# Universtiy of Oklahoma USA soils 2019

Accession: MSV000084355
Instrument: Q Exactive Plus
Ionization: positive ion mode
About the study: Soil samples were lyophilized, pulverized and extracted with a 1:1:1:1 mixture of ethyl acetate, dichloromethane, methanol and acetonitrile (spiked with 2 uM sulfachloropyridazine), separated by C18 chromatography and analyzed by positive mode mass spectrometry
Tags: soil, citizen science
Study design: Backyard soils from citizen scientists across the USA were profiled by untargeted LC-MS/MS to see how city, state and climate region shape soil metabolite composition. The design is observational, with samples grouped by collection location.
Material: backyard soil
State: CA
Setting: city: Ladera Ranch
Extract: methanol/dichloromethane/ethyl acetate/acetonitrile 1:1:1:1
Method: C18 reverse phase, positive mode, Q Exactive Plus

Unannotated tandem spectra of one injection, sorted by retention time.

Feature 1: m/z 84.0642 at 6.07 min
56.050 (999), 57.921 (27)

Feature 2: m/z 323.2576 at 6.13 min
69.071 (999), 277.252 (918), 149.132 (767), 135.117 (727), 81.070 (713), 323.256 (704), 95.086 (643), 305.246 (555), 121.101 (431), 109.101 (411), 56.965 (347), 107.086 (309), 93.070 (278), 163.148 (276), 259.241 (274), 287.236 (264), 83.086 (248), 99.081 (224), 67.055 (222), 147.116 (203), 177.163 (184), 181.121 (124)

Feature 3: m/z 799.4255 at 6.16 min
753.419 (999), 188.059 (133), 56.965 (128), 283.132 (120), 170.049 (91), 256.121 (78), 258.137 (67), 205.086 (66), 187.075 (66), 300.157 (60), 249.076 (37), 215.069 (33), 200.060 (31), 301.143 (30), 333.112 (28), 326.137 (28), 238.112 (28), 190.075 (27), 83.976 (26), 273.148 (26), 255.138 (26), 287.127 (25)

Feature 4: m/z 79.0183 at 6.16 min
79.022 (999), 63.998 (522), 61.011 (203), 67.234 (41)

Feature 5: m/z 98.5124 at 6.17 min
56.965 (999), 70.066 (80), 57.045 (31), 81.071 (18), 56.050 (12)

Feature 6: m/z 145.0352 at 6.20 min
122.019 (999), 145.035 (226), 121.966 (149), 97.008 (117), 78.997 (60), 62.930 (57), 104.009 (41), 60.987 (35), 140.030 (27), 103.956 (21), 84.960 (21), 120.024 (18), 99.004 (17)

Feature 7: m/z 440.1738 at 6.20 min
389.162 (999), 161.012 (450), 417.157 (403), 399.146 (403), 143.001 (306), 56.965 (294), 407.174 (289), 412.178 (186), 440.173 (168), 371.152 (148), 59.050 (145), 327.161 (107), 353.140 (104), 345.172 (97), 184.028 (77), 179.022 (71), 394.167 (64), 124.991 (31), 173.154 (28), 430.189 (28), 335.130 (26), 93.070 (22)

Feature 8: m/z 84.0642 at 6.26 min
56.050 (999), 55.055 (43), 67.055 (40), 72.079 (32)

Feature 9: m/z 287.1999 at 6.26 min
287.199 (999), 171.080 (957), 213.127 (800), 269.189 (583), 227.143 (495), 105.034 (141), 113.060 (135), 143.085 (96), 56.965 (85), 226.135 (77), 109.101 (73), 240.909 (71), 211.111 (70), 84.960 (66), 187.111 (62), 105.070 (40), 69.070 (38), 159.117 (35), 107.086 (34), 209.132 (31), 119.086 (30), 81.070 (30)

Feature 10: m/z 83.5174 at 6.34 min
56.050 (999), 58.331 (213), 67.302 (170)

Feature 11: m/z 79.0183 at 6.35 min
79.022 (999), 63.998 (628), 61.011 (263), 70.777 (201), 62.019 (75), 65.606 (60), 52.766 (52), 58.877 (52)

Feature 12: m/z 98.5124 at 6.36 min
56.965 (999), 70.066 (52), 57.045 (43), 71.050 (21), 81.070 (13), 55.055 (11), 81.045 (10)

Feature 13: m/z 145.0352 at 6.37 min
122.019 (999), 145.035 (223), 121.966 (170), 97.008 (110), 62.930 (79), 78.997 (54), 60.987 (32), 140.030 (31), 104.009 (30), 84.960 (25), 120.024 (21), 103.956 (17)

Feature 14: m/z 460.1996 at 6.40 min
84.960 (999), 56.965 (985), 373.167 (847), 419.174 (830), 391.183 (531), 396.184 (322), 393.192 (287), 357.172 (269), 325.146 (266), 355.159 (162), 437.182 (154), 460.202 (140), 225.080 (140), 430.309 (125), 243.089 (111), 414.200 (109), 161.012 (101), 375.186 (89), 337.111 (87), 241.074 (81), 102.971 (79), 91.971 (71)

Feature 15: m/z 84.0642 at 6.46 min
56.050 (999), 67.055 (24)

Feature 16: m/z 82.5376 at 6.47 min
69.905 (999), 55.055 (942), 69.909 (856), 78.088 (249)

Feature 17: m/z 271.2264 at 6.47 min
95.086 (999), 81.070 (954), 109.101 (901), 185.132 (810), 67.055 (719), 69.071 (633), 271.229 (570), 147.117 (429), 57.070 (418), 133.101 (405), 253.193 (402), 55.055 (397), 149.096 (382), 243.211 (377), 97.101 (372), 119.085 (370), 83.086 (348), 105.070 (326), 71.050 (299), 121.101 (290), 145.101 (274), 197.133 (261)

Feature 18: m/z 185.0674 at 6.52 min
84.960 (999), 91.055 (632), 162.051 (168), 102.970 (147), 162.007 (140), 143.997 (135), 153.046 (104), 56.965 (84), 125.986 (84), 171.057 (65), 116.972 (48), 117.980 (44), 116.002 (39), 123.028 (39), 114.956 (38), 185.067 (37), 120.981 (31), 167.013 (30), 132.033 (28), 134.012 (26), 92.058 (25), 107.026 (14)

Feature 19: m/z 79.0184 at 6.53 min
79.022 (999), 63.998 (521), 61.011 (286), 66.745 (50), 60.626 (44), 51.312 (41), 53.359 (40)

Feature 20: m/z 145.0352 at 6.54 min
122.019 (999), 121.966 (256), 145.035 (236), 97.008 (119), 62.930 (114), 78.998 (56), 104.009 (39), 103.956 (37), 84.960 (36), 140.030 (34), 60.987 (27), 120.024 (20)

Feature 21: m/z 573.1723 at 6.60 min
573.172 (999), 233.078 (38), 84.893 (18)

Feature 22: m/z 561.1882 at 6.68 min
561.188 (999), 321.109 (789), 263.067 (239), 290.091 (212), 306.086 (120), 184.049 (79), 289.082 (64), 275.067 (54), 200.045 (36), 258.065 (36), 259.073 (36), 214.060 (36), 197.057 (35), 199.037 (33), 291.099 (32), 291.063 (9), 228.069 (9), 362.139 (8)

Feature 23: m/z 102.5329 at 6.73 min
56.965 (999), 79.018 (386), 88.024 (228), 70.013 (100), 80.017 (17), 58.962 (16)

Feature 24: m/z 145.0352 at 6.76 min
122.019 (999), 121.966 (387), 145.035 (226), 62.930 (183), 97.008 (128), 104.009 (57), 78.998 (56), 103.956 (44), 84.960 (41), 140.030 (40), 60.987 (35), 120.024 (29), 99.003 (15), 105.070 (10)

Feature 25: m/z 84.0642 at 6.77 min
56.050 (999), 71.900 (47), 55.055 (39), 67.055 (36), 69.058 (26)

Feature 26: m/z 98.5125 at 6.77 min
56.965 (999), 70.066 (67), 57.045 (27), 56.050 (17), 80.050 (14), 55.055 (13)

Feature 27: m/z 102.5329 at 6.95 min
56.965 (999), 79.018 (428), 88.023 (166), 70.013 (108)

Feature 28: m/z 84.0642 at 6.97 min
56.050 (999), 55.055 (33), 67.029 (24)

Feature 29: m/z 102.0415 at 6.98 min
56.965 (999), 79.018 (426), 88.023 (236), 70.013 (150), 70.995 (38), 61.007 (10)

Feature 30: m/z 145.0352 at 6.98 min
122.019 (999), 121.966 (629), 62.930 (248), 145.035 (228), 97.008 (105), 103.956 (87), 78.997 (46), 140.029 (40), 104.009 (23), 84.960 (21), 120.024 (21), 60.987 (18), 58.066 (14), 100.112 (10)

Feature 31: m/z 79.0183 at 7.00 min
79.022 (999), 63.998 (397), 61.011 (109), 70.944 (89), 70.940 (64), 52.778 (45)

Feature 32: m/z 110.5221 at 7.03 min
87.004 (999), 88.005 (240), 77.999 (130), 97.010 (121), 88.024 (108), 96.010 (107), 56.966 (99), 99.014 (71), 72.938 (68), 60.045 (47), 90.948 (43), 69.045 (37), 79.018 (29), 97.029 (24), 93.045 (22), 108.958 (20), 83.061 (18), 70.066 (10)

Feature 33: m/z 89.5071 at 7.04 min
72.081 (999), 72.045 (117), 61.029 (98), 70.066 (43)

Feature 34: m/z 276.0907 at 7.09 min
84.960 (999), 239.077 (348), 253.073 (278), 56.965 (194), 102.970 (150), 248.082 (138), 276.091 (114), 230.071 (105), 58.961 (65), 99.987 (57), 88.953 (45), 173.132 (36), 229.995 (36), 251.086 (35), 262.077 (32), 125.986 (31), 244.069 (30), 231.119 (30), 253.950 (25), 114.070 (24), 55.055 (23)

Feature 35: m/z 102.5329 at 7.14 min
56.966 (999), 79.018 (365), 88.024 (164), 70.013 (106)

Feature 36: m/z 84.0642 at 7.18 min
56.050 (999), 70.943 (102), 67.055 (28), 69.058 (27)

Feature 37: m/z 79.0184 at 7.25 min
79.022 (999), 63.998 (481), 61.011 (103), 71.346 (101), 58.440 (40), 77.388 (38), 56.031 (37)

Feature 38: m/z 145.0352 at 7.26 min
121.966 (999), 122.019 (802), 62.930 (490), 145.035 (200), 103.956 (132), 97.008 (86), 84.960 (62), 78.997 (56), 60.987 (16), 105.070 (16), 52.914 (14)

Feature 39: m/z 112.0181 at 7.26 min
89.002 (999), 98.008 (628), 69.904 (333), 77.013 (308), 56.965 (222), 86.018 (119), 112.018 (103), 69.900 (100), 84.081 (96), 88.005 (68), 100.011 (58), 61.040 (57), 68.008 (55), 101.011 (54), 97.010 (49), 84.045 (44)

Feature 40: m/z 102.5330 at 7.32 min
56.965 (999), 79.018 (450), 88.024 (220), 70.013 (91), 89.111 (22), 91.028 (22)

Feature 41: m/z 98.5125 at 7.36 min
56.965 (999), 57.045 (129), 70.066 (121), 55.055 (31)

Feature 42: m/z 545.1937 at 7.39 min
305.114 (999), 545.193 (935), 290.091 (379), 263.068 (256), 274.096 (134), 59.050 (120), 199.037 (82), 184.049 (34), 214.060 (20), 259.073 (18), 275.067 (16), 346.141 (14), 117.091 (11), 275.103 (10), 516.781 (10)

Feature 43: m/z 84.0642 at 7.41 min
56.050 (999), 57.071 (37), 67.055 (25)

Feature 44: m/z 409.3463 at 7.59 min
409.352 (999), 95.086 (553), 107.086 (507), 121.101 (396), 109.101 (390), 133.101 (360), 69.070 (334), 81.070 (324), 119.086 (320), 215.179 (314), 105.070 (293), 93.070 (276), 145.101 (240), 159.117 (230), 177.164 (228), 163.148 (221), 135.117 (209), 147.117 (209), 161.132 (207), 173.132 (201), 67.055 (194), 175.148 (192)

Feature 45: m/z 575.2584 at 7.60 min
507.270 (999), 332.182 (42), 144.984 (41), 235.845 (41), 198.868 (41), 178.921 (38), 64.025 (37), 558.498 (37), 302.276 (37), 496.449 (36), 354.010 (35), 54.063 (32)

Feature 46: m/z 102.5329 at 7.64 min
56.965 (999), 79.018 (354), 88.023 (201), 70.013 (120), 91.028 (25), 60.051 (17)

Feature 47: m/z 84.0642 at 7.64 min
56.050 (999), 71.905 (34), 71.901 (30)

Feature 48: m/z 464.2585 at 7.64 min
395.210 (999), 418.226 (610), 400.216 (498), 377.198 (338), 423.232 (210), 441.243 (150), 56.966 (104), 391.178 (93), 373.169 (92), 225.042 (35), 100.112 (33), 355.156 (33), 341.178 (28), 301.114 (27), 327.162 (27), 329.180 (27), 175.145 (23), 186.139 (21)

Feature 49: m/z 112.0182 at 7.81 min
89.002 (999), 98.008 (615), 112.018 (201), 88.005 (61), 101.011 (40), 77.013 (35), 70.066 (32), 95.024 (29), 56.965 (29), 79.997 (25), 100.011 (23), 84.081 (23), 56.050 (20), 59.931 (19), 61.040 (17)

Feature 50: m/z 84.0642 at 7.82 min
56.050 (999), 67.055 (66), 71.901 (44), 57.070 (41)

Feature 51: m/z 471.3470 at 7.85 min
251.163 (999), 471.344 (632), 203.179 (614), 119.086 (584), 121.101 (377), 167.106 (307), 453.341 (298), 81.070 (290), 195.102 (285), 105.070 (227), 93.070 (221), 147.117 (217), 109.101 (211), 107.086 (211), 95.086 (203), 133.101 (168), 135.117 (75), 149.133 (75), 125.096 (74), 149.096 (73), 161.132 (69), 69.070 (68)

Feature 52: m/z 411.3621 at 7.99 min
95.086 (999), 107.086 (793), 411.367 (714), 81.070 (645), 121.101 (590), 109.101 (531), 163.148 (474), 93.070 (449), 69.070 (435), 203.179 (355), 119.086 (347), 133.101 (347), 135.117 (331), 189.164 (331), 105.070 (322), 149.133 (308), 67.055 (244), 147.116 (244), 177.164 (234), 175.148 (228), 161.133 (228), 123.117 (209)

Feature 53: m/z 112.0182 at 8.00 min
89.002 (999), 98.008 (576), 112.018 (331), 88.005 (79), 101.011 (58), 84.081 (53), 77.013 (31), 97.010 (31), 59.931 (24), 79.997 (23), 95.024 (21), 107.013 (21), 56.050 (19), 71.920 (18), 56.966 (18), 70.992 (15), 84.045 (15), 70.040 (12), 106.059 (11)

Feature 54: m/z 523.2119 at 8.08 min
271.059 (999), 445.164 (762), 341.101 (683), 243.065 (651), 419.148 (610), 359.112 (295), 215.070 (202), 289.070 (154), 375.122 (148), 165.088 (45), 119.085 (39), 175.074 (18), 131.085 (13), 129.071 (13), 159.081 (13), 261.075 (11), 333.110 (11), 69.071 (10)

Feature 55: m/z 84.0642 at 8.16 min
56.050 (999), 55.055 (33)

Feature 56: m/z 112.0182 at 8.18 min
89.002 (999), 98.007 (637), 112.018 (326), 101.012 (83), 88.005 (80), 100.014 (67), 95.024 (46), 79.997 (42), 84.081 (39), 97.010 (26), 59.931 (16), 77.014 (16), 70.066 (14), 71.919 (14), 67.055 (14), 107.013 (13), 56.050 (12), 69.070 (11)

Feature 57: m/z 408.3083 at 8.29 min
81.019 (999), 250.177 (988), 94.027 (383), 221.175 (324), 266.172 (289), 236.162 (200), 178.120 (180), 206.152 (147), 150.089 (143), 192.136 (99), 406.293 (95), 164.105 (95), 248.162 (88), 136.073 (86), 122.058 (74), 108.042 (68), 362.303 (63), 166.084 (52), 81.070 (36), 95.086 (30), 113.009 (28), 67.055 (26)

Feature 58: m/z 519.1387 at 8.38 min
299.061 (999), 167.055 (517), 91.058 (481), 149.045 (278), 344.975 (275), 73.047 (256), 283.029 (211), 266.998 (188), 415.035 (167), 281.050 (160), 114.073 (159), 225.043 (130), 359.027 (84), 239.094 (83), 190.071 (66), 71.089 (35), 71.085 (30), 322.077 (28), 221.083 (27), 223.064 (25), 254.246 (25), 227.022 (19)

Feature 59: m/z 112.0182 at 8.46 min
89.002 (999), 98.008 (591), 112.018 (315), 88.004 (71), 101.011 (53), 100.012 (37), 79.997 (37), 97.010 (35), 107.012 (33), 59.931 (28), 95.024 (19), 70.066 (18), 110.017 (15), 94.040 (11)

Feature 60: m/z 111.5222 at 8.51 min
88.005 (999), 97.010 (596), 89.002 (456), 98.008 (290), 70.066 (99), 100.012 (48), 78.999 (40), 106.015 (34), 57.936 (20), 70.040 (16), 79.997 (13), 107.013 (12)

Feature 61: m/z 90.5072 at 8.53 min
72.081 (999), 70.066 (47), 65.039 (28)

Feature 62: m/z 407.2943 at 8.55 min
407.292 (999), 157.101 (473), 131.085 (437), 171.117 (403), 145.101 (385), 175.148 (357), 189.163 (350), 69.070 (350), 185.132 (324), 95.086 (304), 361.288 (270), 143.085 (263), 119.086 (242), 173.132 (237), 169.101 (234), 109.101 (198), 81.070 (193), 107.086 (188), 183.117 (179), 105.070 (168), 133.101 (157), 161.132 (134)

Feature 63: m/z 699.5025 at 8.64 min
699.503 (999), 487.349 (430), 586.417 (161), 374.266 (134), 441.346 (118), 600.437 (74), 556.410 (52), 265.152 (21), 154.084 (19), 570.421 (18), 457.342 (18), 487.412 (17), 540.416 (17), 378.238 (16), 657.429 (14), 358.263 (12), 279.168 (11), 696.511 (11), 294.145 (11), 67.055 (10)
